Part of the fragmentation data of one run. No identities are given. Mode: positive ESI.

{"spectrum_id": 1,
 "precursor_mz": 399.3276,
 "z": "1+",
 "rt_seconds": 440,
 "MZ": [191.1797,177.1275,161.1326,149.1328,147.1171,135.1171,133.1015,121.1016,119.0859,109.1016,107.0860,95.0861,93.0704,81.0706],
 "int": [37,19,17,33,25,52,24,52,25,56,42,100,20,41]}

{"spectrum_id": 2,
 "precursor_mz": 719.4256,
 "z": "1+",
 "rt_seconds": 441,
 "MZ": [719.4236,663.3629,442.2391,441.2362,370.1984,301.1768,163.0477,119.0859,109.1018,94.0269,81.0702],
 "int": [100,1,2,19,6,1,1,1,1,1,1]}

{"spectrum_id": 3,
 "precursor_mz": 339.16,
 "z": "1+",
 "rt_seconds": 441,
 "MZ": [227.0373,205.0169,203.0013,201.0219,191.0012,189.0058,187.0061,176.9854,173.0268,172.9905,171.0115,169.0321,159.0114,132.9957],
 "int": [19,25,14,16,100,19,37,55,18,24,21,15,21,13]}

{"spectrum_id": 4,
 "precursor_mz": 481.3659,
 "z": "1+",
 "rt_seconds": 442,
 "MZ": [481.3652,356.2276,355.2247,89.0602],
 "int": [100,3,14,1]}

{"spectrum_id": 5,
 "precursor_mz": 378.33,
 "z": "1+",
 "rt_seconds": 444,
 "MZ": [378.3265,171.1179,160.1211,159.1179,158.1056,157.1022,149.1335,121.0658,107.0865,95.0865,83.0866,81.0710,69.0710,57.0710],
 "int": [21,15,15,72,19,100,17,14,12,12,17,13,65,13]}

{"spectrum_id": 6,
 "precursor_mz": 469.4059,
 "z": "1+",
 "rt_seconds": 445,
 "MZ": [203.1801,191.1801,189.1645,163.1488,149.1331,135.1175,123.1174,121.1019,109.1019,107.0863,95.0863,93.0707,81.0707,69.0707],
 "int": [29,70,49,32,62,72,43,65,90,61,100,31,69,45]}

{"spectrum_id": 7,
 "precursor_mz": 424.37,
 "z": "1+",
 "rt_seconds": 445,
 "MZ": [215.1812,203.1811,201.1655,189.1654,161.1339,147.1181,135.1180,133.1024,121.1024,119.0867,109.1024,107.0867,95.0868,81.0711],
 "int": [22,32,21,47,25,27,27,24,36,26,55,40,100,30]}

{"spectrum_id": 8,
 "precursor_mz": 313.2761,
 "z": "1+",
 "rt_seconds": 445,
 "MZ": [313.2794,123.1181,109.1024,97.1024,95.0868,85.1024,83.0868,81.0711,71.0867,69.0711,67.0555,57.0711,57.0347,55.0554],
 "int": [10,6,22,12,41,43,20,25,77,17,14,100,33,9]}

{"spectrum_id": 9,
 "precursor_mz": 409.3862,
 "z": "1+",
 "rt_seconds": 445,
 "MZ": [203.1815,191.1811,189.1655,163.1495,161.1339,149.1337,135.1181,123.1180,121.1024,109.1024,107.0867,95.0867,81.0711,69.0711],
 "int": [37,43,30,44,33,55,54,40,63,80,58,100,58,33]}

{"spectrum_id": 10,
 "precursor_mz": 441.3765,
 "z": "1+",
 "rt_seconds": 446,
 "MZ": [203.1812,189.1653,177.1651,175.1497,149.1337,147.1180,137.1337,135.1179,133.1023,121.1023,109.1023,107.0867,95.0867,81.0711],
 "int": [34,36,73,34,37,36,35,56,48,85,94,64,100,53]}

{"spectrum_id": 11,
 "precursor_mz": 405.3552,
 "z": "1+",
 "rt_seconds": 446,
 "MZ": [405.3547,215.1813,201.1654,189.1652,159.1182,147.1180,133.1022,123.1179,121.1023,119.0868,109.1023,107.0867,95.0867,81.0710],
 "int": [82,42,64,45,34,37,74,32,44,36,59,49,100,41]}

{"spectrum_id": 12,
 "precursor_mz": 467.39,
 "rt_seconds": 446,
 "MZ": [217.1969,203.1808,191.1809,189.1653,161.1336,147.1179,135.1179,133.1022,121.1023,119.0867,109.1023,107.0867,95.0867,81.0710],
 "int": [31,39,45,49,37,42,39,25,40,33,100,39,62,43]}

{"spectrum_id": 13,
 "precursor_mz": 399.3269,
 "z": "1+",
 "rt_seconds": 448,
 "MZ": [203.1796,191.1796,161.1325,149.1327,147.1170,137.0964,135.1171,133.1014,121.1015,109.1016,107.0860,95.0861,93.0704,81.0705],
 "int": [19,75,19,47,33,46,51,23,45,41,38,100,21,40]}

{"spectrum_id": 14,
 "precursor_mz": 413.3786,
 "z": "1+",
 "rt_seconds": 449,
 "MZ": [395.3689,173.1327,161.1325,159.1170,147.1170,133.1015,109.1016,107.0860,105.0703,97.1017,95.0861,83.0861,81.0705,69.0706],
 "int": [49,42,45,100,44,46,60,43,41,40,92,43,73,57]}

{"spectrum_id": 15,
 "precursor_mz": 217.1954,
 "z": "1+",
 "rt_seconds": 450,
 "MZ": [217.1953,161.1326,147.1171,135.1170,133.1014,123.1171,121.1014,119.0858,109.1015,107.0859,105.0703,95.0860,93.0704,81.0705],
 "int": [100,60,42,25,23,33,48,25,68,40,22,86,20,33]}

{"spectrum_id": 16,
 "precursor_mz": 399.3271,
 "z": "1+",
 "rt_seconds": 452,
 "MZ": [161.1326,149.1326,147.1169,135.1171,133.1015,123.1169,121.1014,119.0858,109.1015,109.0652,107.0859,97.0653,95.0860,81.0705],
 "int": [13,16,18,20,14,12,20,12,27,100,16,94,39,25]}

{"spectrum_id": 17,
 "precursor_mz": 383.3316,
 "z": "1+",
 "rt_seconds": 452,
 "MZ": [191.1794,175.1482,163.1482,161.1325,149.1325,147.1169,135.1169,133.1013,121.1014,119.0857,109.1015,107.0859,95.0860,81.0704],
 "int": [43,33,74,42,47,39,50,32,62,38,65,56,100,56]}

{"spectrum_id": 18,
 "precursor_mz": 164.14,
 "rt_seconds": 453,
 "MZ": [164.1437,154.9904,147.0445,133.9538,131.9746,121.1017,115.9435,113.9642,107.0861,95.0862,93.0705,90.9483,81.0707,72.9379],
 "int": [100,2,2,1,19,2,1,68,4,2,1,7,1,18]}

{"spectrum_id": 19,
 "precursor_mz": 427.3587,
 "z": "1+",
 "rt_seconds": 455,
 "MZ": [161.1329,149.1330,147.1173,135.1173,133.1017,123.1173,121.1017,119.0862,109.1018,107.0862,95.0862,83.0862,81.0706,69.0707],
 "int": [34,40,42,61,37,44,77,34,97,63,100,33,81,52]}

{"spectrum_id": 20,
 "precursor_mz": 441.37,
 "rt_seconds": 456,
 "MZ": [189.1642,161.1326,149.1327,147.1172,137.1328,135.1172,133.1016,123.1172,121.1015,119.0858,109.1017,107.0860,95.0861,81.0706],
 "int": [28,29,30,29,48,46,41,33,53,36,61,47,100,60]}

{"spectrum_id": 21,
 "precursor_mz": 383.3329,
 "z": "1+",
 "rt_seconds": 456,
 "MZ": [383.3320,191.1799,163.1482,161.1328,149.1329,147.1173,135.1172,123.1173,121.1016,119.0860,109.1017,107.0861,95.0862,81.0706],
 "int": [68,36,51,59,70,49,73,55,73,41,99,64,100,67]}

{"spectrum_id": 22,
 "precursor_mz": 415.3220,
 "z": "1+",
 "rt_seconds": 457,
 "MZ": [397.3105,191.1072,177.1638,163.1485,137.1328,135.1171,123.1172,121.1015,109.1017,107.0860,101.0239,95.0862,81.0706,69.0706],
 "int": [37,44,34,41,67,34,83,40,100,34,53,90,66,45]}

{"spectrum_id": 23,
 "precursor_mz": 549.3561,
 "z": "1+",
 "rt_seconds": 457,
 "MZ": [549.3559,357.1295,333.2020,332.1962,332.1561,259.1675,165.0529,147.0417,135.1174,134.0342,121.1013,96.0186,93.0704,81.0705],
 "int": [100,1,3,24,1,2,1,25,1,2,1,1,1,1]}

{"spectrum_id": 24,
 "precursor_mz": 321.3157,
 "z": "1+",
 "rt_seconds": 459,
 "MZ": [135.1170,123.1172,121.1015,111.1172,109.1016,97.1016,95.0860,83.0861,81.0705,71.0862,69.0706,67.0549,57.0707,55.0550],
 "int": [34,29,39,30,51,74,83,91,69,26,100,36,43,38]}

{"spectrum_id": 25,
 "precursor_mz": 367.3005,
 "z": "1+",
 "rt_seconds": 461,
 "MZ": [349.2892,187.1485,161.1327,159.1171,149.1327,147.1171,145.1014,135.1170,133.1014,121.1015,109.1017,107.0860,95.0861,81.0705],
 "int": [52,34,100,50,38,59,39,50,46,47,44,43,59,56]}

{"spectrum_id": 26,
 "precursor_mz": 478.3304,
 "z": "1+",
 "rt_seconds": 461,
 "MZ": [478.3305,461.3245,460.3192,286.1415,260.1259,209.0626,208.0583,190.0476,174.0527,121.1013,109.1017,95.0860,81.0704,57.0706],
 "int": [100,6,20,4,3,3,65,13,4,3,3,2,3,2]}

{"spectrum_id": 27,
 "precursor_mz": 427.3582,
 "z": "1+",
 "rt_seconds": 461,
 "MZ": [161.1326,147.1171,137.1328,135.1171,133.1014,123.1172,121.1015,109.1016,107.0860,97.0653,95.0861,83.0862,81.0705,69.0706],
 "int": [36,40,38,42,36,38,48,73,48,34,100,44,62,61]}

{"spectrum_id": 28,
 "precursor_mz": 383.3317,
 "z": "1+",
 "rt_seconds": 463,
 "MZ": [191.1796,163.1483,161.1326,149.1327,147.1170,135.1170,123.1171,121.1015,119.0859,109.1016,107.0860,95.0860,93.0704,81.0705],
 "int": [27,29,42,69,41,63,45,66,28,87,48,100,32,47]}

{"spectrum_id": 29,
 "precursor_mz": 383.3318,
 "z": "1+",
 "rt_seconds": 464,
 "MZ": [383.3310,191.1794,163.1481,161.1324,159.1166,149.1325,147.1167,135.1169,123.1170,121.1014,109.1015,107.0858,95.0860,81.0704],
 "int": [29,37,35,42,29,59,39,57,44,69,84,43,100,42]}

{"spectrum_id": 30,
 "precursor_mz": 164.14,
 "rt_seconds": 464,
 "MZ": [164.1434,154.9901,147.0441,133.9534,131.9743,115.9430,114.9670,113.9639,107.0859,99.9484,90.9481,89.9402,72.9377,71.9299],
 "int": [100,2,2,2,22,2,2,85,2,2,8,1,23,1]}

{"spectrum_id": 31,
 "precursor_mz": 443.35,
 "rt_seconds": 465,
 "MZ": [149.1326,147.1170,135.1170,133.1013,123.1169,121.1015,119.0858,109.1016,109.0652,107.0860,97.0653,95.0860,81.0704,69.0705],
 "int": [31,29,35,25,23,36,29,59,81,38,100,66,35,29]}

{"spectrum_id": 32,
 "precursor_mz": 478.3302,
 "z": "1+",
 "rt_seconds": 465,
 "MZ": [478.3305,460.3218,435.2733,209.0621,208.0582,190.0478,164.0687,133.1017,121.1016,109.1016,107.0859,95.0860,81.0704,69.0707],
 "int": [100,6,4,4,100,19,4,2,4,4,2,5,2,4]}

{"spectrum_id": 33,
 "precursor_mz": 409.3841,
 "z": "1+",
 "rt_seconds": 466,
 "MZ": [191.1797,163.1484,161.1328,149.1328,147.1172,137.1328,135.1172,123.1172,121.1016,109.1017,107.0861,95.0861,81.0706,69.0706],
 "int": [38,35,34,53,29,34,50,50,51,91,43,100,61,39]}

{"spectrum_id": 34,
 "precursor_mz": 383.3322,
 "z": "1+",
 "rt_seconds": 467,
 "MZ": [191.1799,175.1487,161.1330,159.1173,149.1329,147.1172,135.1173,121.1017,119.0861,109.1018,107.0861,95.0862,93.0706,81.0706],
 "int": [48,47,69,46,62,48,57,67,70,72,54,100,43,56]}

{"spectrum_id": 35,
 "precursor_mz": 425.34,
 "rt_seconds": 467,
 "MZ": [295.2427,201.1643,175.1487,161.1329,149.1329,147.1172,135.1173,133.1016,121.1017,119.0861,109.1018,107.0861,95.0862,81.0706],
 "int": [42,40,45,46,46,53,63,61,100,49,86,57,96,59]}

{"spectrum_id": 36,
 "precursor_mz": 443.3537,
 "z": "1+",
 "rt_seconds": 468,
 "MZ": [383.2945,149.1323,135.1166,133.1010,121.1013,119.0855,109.1013,109.0650,107.0856,97.0651,95.0859,83.0495,81.0703,63.9697],
 "int": [19,14,17,15,18,14,29,97,15,100,28,12,23,13]}

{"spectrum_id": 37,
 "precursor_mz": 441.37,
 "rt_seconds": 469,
 "MZ": [191.1797,161.1328,149.1328,147.1170,135.1171,133.1015,123.1172,121.1016,119.0859,109.1016,107.0860,95.0861,81.0705,69.0707],
 "int": [33,42,40,49,65,50,36,73,37,84,59,100,59,31]}

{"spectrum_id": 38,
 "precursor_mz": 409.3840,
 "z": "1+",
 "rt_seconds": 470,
 "MZ": [163.1483,161.1324,149.1326,147.1170,137.1325,135.1169,123.1171,121.1014,109.1015,107.0859,95.0860,83.0861,81.0704,69.0705],
 "int": [31,30,54,33,35,43,52,53,92,38,100,38,63,48]}

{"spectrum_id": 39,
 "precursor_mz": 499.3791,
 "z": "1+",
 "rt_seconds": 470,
 "MZ": [481.3686,285.2211,271.2059,267.2106,241.1955,149.1327,137.1326,135.1170,123.1171,121.1015,109.1016,107.0859,95.0860,81.0705],
 "int": [34,26,34,48,22,73,49,53,40,54,42,41,100,42]}

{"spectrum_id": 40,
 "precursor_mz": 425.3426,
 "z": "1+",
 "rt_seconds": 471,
 "MZ": [187.1484,175.1486,161.1328,149.1328,147.1172,135.1171,133.1015,123.1172,121.1016,119.0860,109.1016,107.0860,95.0861,81.0705],
 "int": [42,39,50,47,42,65,66,43,100,53,84,49,95,65]}

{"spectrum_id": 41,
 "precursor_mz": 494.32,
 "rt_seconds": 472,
 "MZ": [494.3253,466.3292,270.3163,180.0631],
 "int": [100,1,1,2]}

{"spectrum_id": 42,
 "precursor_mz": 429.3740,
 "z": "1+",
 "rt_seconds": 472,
 "MZ": [191.1796,163.1485,149.1327,135.1171,123.1171,121.1017,109.1017,109.0653,107.0861,97.0653,95.0861,83.0862,81.0705,69.0706],
 "int": [14,23,16,18,12,21,29,88,15,100,34,19,26,25]}

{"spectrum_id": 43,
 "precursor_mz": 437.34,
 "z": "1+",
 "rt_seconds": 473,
 "MZ": [437.3432,179.1436,161.1329,161.0966,137.1329,135.1173,133.1017,123.1174,121.1017,121.0653,109.1017,107.0861,95.0863,81.0707],
 "int": [100,49,8,9,13,9,11,9,13,25,10,10,13,9]}

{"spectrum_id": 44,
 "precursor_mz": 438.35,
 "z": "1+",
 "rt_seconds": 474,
 "MZ": [438.3448,201.1639,179.1432,175.1483,161.1325,159.1169,135.1169,133.1014,121.1014,109.1015,107.0859,95.0860,93.0704,81.0705],
 "int": [68,48,71,45,45,51,56,73,95,59,86,77,45,100]}

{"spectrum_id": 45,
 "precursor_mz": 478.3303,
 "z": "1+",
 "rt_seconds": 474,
 "MZ": [478.3310,460.3200,435.2749,286.1421,209.0617,208.0584,190.0478,109.1015,107.0859,95.0861,81.0706,63.9763,63.9725,57.0706],
 "int": [100,6,6,6,3,86,23,4,2,4,3,10,7,2]}

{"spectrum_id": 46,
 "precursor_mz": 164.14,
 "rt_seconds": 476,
 "MZ": [164.1437,154.9906,147.0443,135.1045,133.9539,131.9746,122.0716,115.9434,113.9642,107.0861,99.9486,90.9483,89.9406,72.9379],
 "int": [100,1,5,1,1,16,1,2,68,1,2,6,1,19]}

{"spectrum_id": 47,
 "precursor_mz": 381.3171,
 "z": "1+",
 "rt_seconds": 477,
 "MZ": [175.1488,173.1331,161.1330,159.1174,147.1173,135.1174,133.1018,121.1017,119.0862,109.1018,107.0862,95.0863,93.0707,81.0707],
 "int": [46,54,58,51,62,59,53,67,47,74,68,100,55,86]}

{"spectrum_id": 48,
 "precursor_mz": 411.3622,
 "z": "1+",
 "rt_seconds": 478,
 "MZ": [159.1168,157.1010,147.1168,133.1012,123.1169,121.1012,109.1014,107.0857,105.0701,95.0859,83.0860,81.0703,69.0704,57.0706],
 "int": [40,39,41,36,36,38,60,46,37,100,36,87,78,39]}

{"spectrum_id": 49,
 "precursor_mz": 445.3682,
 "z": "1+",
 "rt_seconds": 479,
 "MZ": [445.3682,173.0960,145.1010,135.1170,121.1012,109.1015,107.0859,97.1017,95.0859,83.0860,81.0704,71.0861,69.0705,57.0706],
 "int": [46,49,36,38,39,62,35,35,100,43,65,49,64,50]}

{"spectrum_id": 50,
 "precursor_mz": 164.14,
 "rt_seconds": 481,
 "MZ": [164.1434,154.9903,135.1042,131.9743,122.0715,121.1014,115.9433,113.9640,107.0858,99.9484,93.0704,90.9482,72.9377,63.9636],
 "int": [100,1,1,13,2,1,1,50,2,1,1,5,13,1]}

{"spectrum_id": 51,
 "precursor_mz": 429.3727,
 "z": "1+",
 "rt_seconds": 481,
 "MZ": [311.2948,135.1169,123.1170,121.1014,109.1015,109.0651,107.0859,97.1016,97.0652,95.0860,83.0861,81.0704,69.0705,57.0706],
 "int": [27,35,25,43,60,78,37,39,100,75,88,48,60,30]}

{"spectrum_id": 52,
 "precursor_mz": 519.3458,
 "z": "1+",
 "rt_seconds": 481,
 "MZ": [519.3453,460.3277,459.3245,341.2864],
 "int": [25,21,100,1]}

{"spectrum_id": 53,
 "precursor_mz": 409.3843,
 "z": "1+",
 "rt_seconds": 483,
 "MZ": [191.1794,189.1638,163.1481,149.1325,147.1167,135.1169,123.1170,121.1013,109.1014,107.0859,95.0859,83.0860,81.0704,69.0705],
 "int": [29,24,30,35,27,37,34,40,72,38,100,25,48,61]}

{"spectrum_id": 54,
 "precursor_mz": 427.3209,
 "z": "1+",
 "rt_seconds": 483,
 "MZ": [149.1326,147.1167,135.1170,133.1012,123.1169,121.1014,109.1014,107.0859,95.0859,83.0860,81.0704,69.0705,64.0667,57.0705],
 "int": [16,15,23,16,21,30,41,28,42,27,100,55,16,17]}

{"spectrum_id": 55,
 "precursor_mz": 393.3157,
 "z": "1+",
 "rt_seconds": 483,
 "MZ": [393.3122,375.3043,291.2106,251.1793,249.1636,235.1480,175.1118,157.1012,109.1014,107.0857,95.0859,83.0860,81.0704,69.0705],
 "int": [48,54,45,34,58,28,33,44,43,26,46,55,36,100]}

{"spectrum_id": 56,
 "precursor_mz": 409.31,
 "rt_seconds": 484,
 "MZ": [189.1657,149.1337,147.1179,135.1178,123.1179,121.1023,119.0866,109.1022,107.0866,95.0866,83.0866,81.0710,69.0710,57.0710],
 "int": [22,25,24,31,28,40,24,66,44,89,38,58,100,27]}

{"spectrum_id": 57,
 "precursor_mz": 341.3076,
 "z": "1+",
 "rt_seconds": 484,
 "MZ": [341.3059,123.1178,109.1022,97.1023,95.0866,85.1023,83.0866,81.0710,71.0866,69.0710,67.0553,57.0710,57.0346,55.0553],
 "int": [9,7,16,13,33,46,17,24,74,16,13,100,28,10]}

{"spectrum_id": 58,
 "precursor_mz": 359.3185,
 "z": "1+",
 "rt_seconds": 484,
 "MZ": [123.1178,109.1021,105.0710,97.1021,95.0866,85.1023,83.0865,81.0710,71.0866,69.0709,67.0553,57.0710,57.0346,55.0554],
 "int": [10,27,12,19,57,52,22,35,79,17,20,100,9,11]}

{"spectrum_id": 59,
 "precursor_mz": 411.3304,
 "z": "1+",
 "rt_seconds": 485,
 "MZ": [411.3277,189.1655,147.1182,135.1181,133.1025,123.1183,121.1025,109.1025,107.0868,95.0869,83.0868,81.0712,69.0712,57.0711],
 "int": [15,12,10,12,11,12,10,29,13,28,28,20,100,16]}

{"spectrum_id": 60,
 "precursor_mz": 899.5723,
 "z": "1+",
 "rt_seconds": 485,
 "MZ": [463.2495,431.2592,395.1848,363.1977,327.1972,297.1860,295.1343,243.1377,229.1218,161.0591,107.0868,95.0868,93.0711,81.0712],
 "int": [24,25,31,37,24,32,57,22,100,48,24,37,28,47]}

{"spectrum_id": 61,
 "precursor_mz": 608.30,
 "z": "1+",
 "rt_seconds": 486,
 "MZ": [608.2995,576.2713,575.2695,549.2808,548.2780,547.2748,505.2219,474.2423,473.2391,462.2401,461.2350,460.2279,459.2196,447.2190],
 "int": [57,4,4,12,100,95,3,4,4,12,23,15,4,5]}

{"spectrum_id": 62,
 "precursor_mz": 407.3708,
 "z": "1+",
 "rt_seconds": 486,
 "MZ": [407.3714,201.1653,159.1181,147.1180,135.1181,123.1180,121.1024,119.0868,109.1024,107.0867,95.0868,83.0868,81.0711,69.0711],
 "int": [38,37,34,38,38,48,55,33,90,48,100,36,57,42]}

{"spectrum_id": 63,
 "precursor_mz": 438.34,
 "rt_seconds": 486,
 "MZ": [217.1970,215.1813,201.1655,177.1653,168.0670,147.1181,135.1181,133.1024,123.1181,121.1024,109.1024,107.0867,95.0868,81.0711],
 "int": [45,100,45,38,47,39,41,42,60,76,84,47,86,43]}

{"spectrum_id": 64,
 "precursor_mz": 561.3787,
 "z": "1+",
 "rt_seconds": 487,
 "MZ": [561.3790,313.2748,306.1404,305.1369,250.1145,249.1107,227.1287,163.1124,135.1172,95.0864,85.1018,81.0705,71.0864,57.0709],
 "int": [93,7,2,30,7,100,2,2,2,4,3,3,4,4]}

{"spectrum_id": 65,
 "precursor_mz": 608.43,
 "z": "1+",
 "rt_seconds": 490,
 "MZ": [549.2751,548.2744,547.2744,178.0582,177.0547,149.0597,146.0319,145.0285,117.0339,95.0859,69.0704,64.0135,64.0097,57.0704],
 "int": [2,12,2,16,100,2,6,38,3,2,2,2,2,2]}

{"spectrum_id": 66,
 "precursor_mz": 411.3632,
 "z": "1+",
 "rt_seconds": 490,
 "MZ": [161.1324,149.1326,147.1169,135.1171,133.1013,123.1171,121.1014,119.0858,109.1015,107.0858,95.0860,83.0861,81.0704,69.0705],
 "int": [32,35,33,42,33,32,52,31,76,41,100,85,65,71]}

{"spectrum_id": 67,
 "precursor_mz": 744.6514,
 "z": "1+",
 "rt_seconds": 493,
 "MZ": [709.6334,708.6310,298.2746,280.2644,133.1015,121.1016,109.1017,107.0861,95.0861,83.0862,81.0705,74.0608,69.0706,60.0452],
 "int": [15,13,15,18,11,11,11,10,19,11,18,100,11,79]}

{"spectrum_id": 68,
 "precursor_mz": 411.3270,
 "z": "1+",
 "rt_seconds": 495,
 "MZ": [411.3256,147.1172,145.1016,135.1174,133.1015,121.1017,109.1017,107.0861,95.0862,93.0704,83.0862,81.0706,69.0707,57.0707],
 "int": [22,13,13,14,12,17,21,20,29,13,29,32,100,19]}

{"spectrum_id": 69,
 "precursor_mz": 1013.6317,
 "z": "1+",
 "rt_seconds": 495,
 "MZ": [477.2649,423.2139,410.2029,409.1988,341.1361,327.1207,297.1822,272.1021,257.0783,243.1362,229.1201,219.0625,218.0552,161.0576],
 "int": [36,11,13,87,100,10,24,12,29,12,38,9,13,8]}

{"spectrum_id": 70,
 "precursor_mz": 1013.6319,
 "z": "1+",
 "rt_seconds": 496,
 "MZ": [478.2673,477.2638,410.2029,409.1988,342.1389,341.1366,339.1573,297.1830,272.1004,257.0786,243.1363,229.1199,218.0553,161.0576],
 "int": [8,27,19,60,25,100,10,19,10,31,10,41,15,10]}

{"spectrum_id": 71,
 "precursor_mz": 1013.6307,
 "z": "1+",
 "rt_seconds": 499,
 "MZ": [545.3251,478.2619,477.2638,409.2001,341.1357,327.1197,297.1821,272.1027,271.0944,257.0779,229.1200,218.0552,161.0574,159.0784],
 "int": [25,11,50,56,100,13,15,9,13,32,37,15,14,9]}

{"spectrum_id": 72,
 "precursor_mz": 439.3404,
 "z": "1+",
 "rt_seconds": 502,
 "MZ": [439.3405,421.3488,191.1796,175.1479,147.1171,135.1171,133.1016,123.1170,121.1014,109.1016,107.0859,95.0860,89.0604,81.0704],
 "int": [100,4,6,6,4,5,5,5,7,8,6,14,4,8]}

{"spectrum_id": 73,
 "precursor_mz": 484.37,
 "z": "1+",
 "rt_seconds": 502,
 "MZ": [484.3695,199.0941,135.1171,109.1016,95.0862,93.0703,89.0602,81.0703,69.0705],
 "int": [100,1,1,1,2,1,1,1,1]}

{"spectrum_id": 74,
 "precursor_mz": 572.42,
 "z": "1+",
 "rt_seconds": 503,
 "MZ": [572.4230,287.1478,89.0603],
 "int": [100,3,2]}

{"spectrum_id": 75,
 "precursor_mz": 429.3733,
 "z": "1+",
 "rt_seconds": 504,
 "MZ": [311.2950,205.1223,191.1067,177.0911,175.1118,165.0911,163.1118,149.0961,109.1015,95.0860,85.1017,81.0704,71.0862,57.0707],
 "int": [10,12,14,13,6,100,15,10,7,9,8,8,14,19]}

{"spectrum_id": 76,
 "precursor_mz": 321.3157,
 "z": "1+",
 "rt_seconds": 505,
 "MZ": [135.1171,123.1172,121.1016,111.1173,109.1017,97.1017,95.0861,83.0862,81.0706,71.0863,69.0706,67.0550,57.0707,55.0551],
 "int": [26,20,26,29,48,76,78,92,63,24,100,35,39,34]}

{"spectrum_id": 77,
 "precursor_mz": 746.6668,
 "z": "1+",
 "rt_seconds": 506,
 "MZ": [746.6690,728.6589,710.6464,328.2856,300.2901,282.2795,265.2523,135.1172,121.1017,109.1017,95.0861,81.0706,74.0608,60.0452],
 "int": [15,13,24,16,28,35,16,12,12,13,20,16,100,86]}

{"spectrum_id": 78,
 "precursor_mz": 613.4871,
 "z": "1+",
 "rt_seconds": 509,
 "MZ": [147.1179,145.1022,135.1179,133.1022,121.1022,119.0866,109.1022,107.0866,95.0866,93.0710,89.0608,81.0710,69.0710,67.0554],
 "int": [40,35,42,44,59,39,66,47,100,51,42,99,38,73]}

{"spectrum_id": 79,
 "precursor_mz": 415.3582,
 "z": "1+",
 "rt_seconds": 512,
 "MZ": [415.3584,397.3474,175.1118,159.1169,135.1168,109.1014,107.0859,97.1016,95.0859,83.0860,81.0704,69.0705,63.8932,57.0706],
 "int": [60,42,54,38,37,50,44,36,92,37,100,37,46,38]}

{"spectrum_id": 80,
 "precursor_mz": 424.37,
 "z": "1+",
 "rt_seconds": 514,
 "MZ": [203.1809,191.1808,161.1335,149.1335,147.1178,135.1178,133.1022,123.1178,121.1022,119.0866,109.1022,107.0866,95.0866,81.0710],
 "int": [43,39,44,52,45,74,40,63,83,36,93,68,100,56]}

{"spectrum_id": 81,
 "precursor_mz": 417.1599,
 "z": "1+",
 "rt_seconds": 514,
 "MZ": [417.1596,400.1318,311.2959,236.0116,182.1553,151.0765,109.1023,107.0867,98.0975,95.0865,83.0865,81.0710,69.0709,57.0709],
 "int": [100,1,2,3,12,2,1,1,24,2,1,1,1,1]}

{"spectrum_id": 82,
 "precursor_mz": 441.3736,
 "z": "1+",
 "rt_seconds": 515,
 "MZ": [423.3629,191.1796,175.1481,149.1328,137.1326,135.1170,133.1014,123.1170,121.1014,119.0858,109.1016,107.0858,95.0860,81.0704],
 "int": [24,66,25,36,23,61,25,56,61,24,94,55,100,45]}

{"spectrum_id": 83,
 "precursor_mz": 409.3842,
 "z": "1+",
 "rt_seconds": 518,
 "MZ": [217.1956,191.1798,163.1484,161.1328,149.1328,147.1170,137.1328,135.1171,123.1172,121.1016,109.1017,107.0861,95.0861,81.0706],
 "int": [25,49,40,25,73,26,28,56,59,70,100,38,100,43]}

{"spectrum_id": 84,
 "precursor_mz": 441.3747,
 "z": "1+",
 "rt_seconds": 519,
 "MZ": [244.1468,163.1486,149.1325,137.1330,135.1173,123.1172,121.1018,119.0859,109.1018,107.0862,95.0862,83.0862,81.0707,69.0707],
 "int": [30,30,32,26,44,45,59,29,100,44,97,24,52,41]}

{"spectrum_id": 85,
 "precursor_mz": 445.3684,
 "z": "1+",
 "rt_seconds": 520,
 "MZ": [417.3714,165.0917,151.0755,139.0752,137.0598,109.1015,97.1015,95.0860,83.0861,81.0704,71.0862,69.0705,57.0706,55.0551],
 "int": [30,53,44,37,100,44,36,45,61,31,60,87,73,33]}

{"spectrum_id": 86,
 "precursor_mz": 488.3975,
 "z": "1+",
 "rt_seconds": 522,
 "MZ": [377.3246,328.2595,327.2563,127.1127,109.1023,95.0866,93.0707,83.0869,81.0709,67.0552,64.0225,64.0188,58.0742,57.0710],
 "int": [2,3,19,80,17,2,2,2,6,7,10,8,3,100]}

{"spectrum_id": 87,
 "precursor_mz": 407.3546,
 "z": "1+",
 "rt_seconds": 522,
 "MZ": [141.0555,125.0607,123.0450,109.1021,99.0450,97.1022,95.0865,83.0865,81.0708,71.0866,69.0710,67.0554,63.9683,57.0710],
 "int": [100,12,13,6,11,6,8,6,7,7,8,7,6,10]}

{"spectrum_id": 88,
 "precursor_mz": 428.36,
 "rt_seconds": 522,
 "MZ": [175.1131,137.0607,135.1178,121.1022,109.1022,107.0866,97.1022,95.0866,85.1022,83.0866,81.0710,71.0866,69.0710,57.0710],
 "int": [37,76,62,43,57,42,41,97,44,43,100,55,64,56]}

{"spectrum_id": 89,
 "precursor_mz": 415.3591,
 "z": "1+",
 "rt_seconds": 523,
 "MZ": [191.1801,177.1644,163.1485,149.1329,135.1173,123.1174,121.1017,111.1174,109.1018,107.0862,95.0862,83.0863,81.0706,69.0707],
 "int": [13,12,17,17,22,21,29,13,100,22,75,11,24,19]}

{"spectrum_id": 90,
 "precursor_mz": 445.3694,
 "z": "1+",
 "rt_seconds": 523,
 "MZ": [165.0909,165.0546,139.0754,111.1171,109.1014,107.0859,97.1016,95.0859,83.0860,81.0704,71.0862,69.0705,57.0706,55.0550],
 "int": [46,28,100,28,42,25,45,59,60,59,42,84,59,30]}

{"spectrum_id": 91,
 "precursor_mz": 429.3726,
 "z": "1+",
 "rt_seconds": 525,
 "MZ": [429.3732,411.3633,175.1119,165.0911,159.1172,109.1016,97.1017,95.0861,85.1018,83.0862,81.0705,71.0863,69.0706,57.0707],
 "int": [67,49,54,32,38,47,33,100,33,38,98,50,67,47]}

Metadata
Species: Euphorbiaceae
Mass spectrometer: Q-Exactive Plus
Preparation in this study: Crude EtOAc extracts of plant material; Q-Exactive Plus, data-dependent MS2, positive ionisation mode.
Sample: extract: ethyl acetate; material: plant crude extract; setting: New Caledonia; method: Q-Exactive Plus, ddMS2, positive mode
Dataset: New Caledonian Euphorbiaceae part1
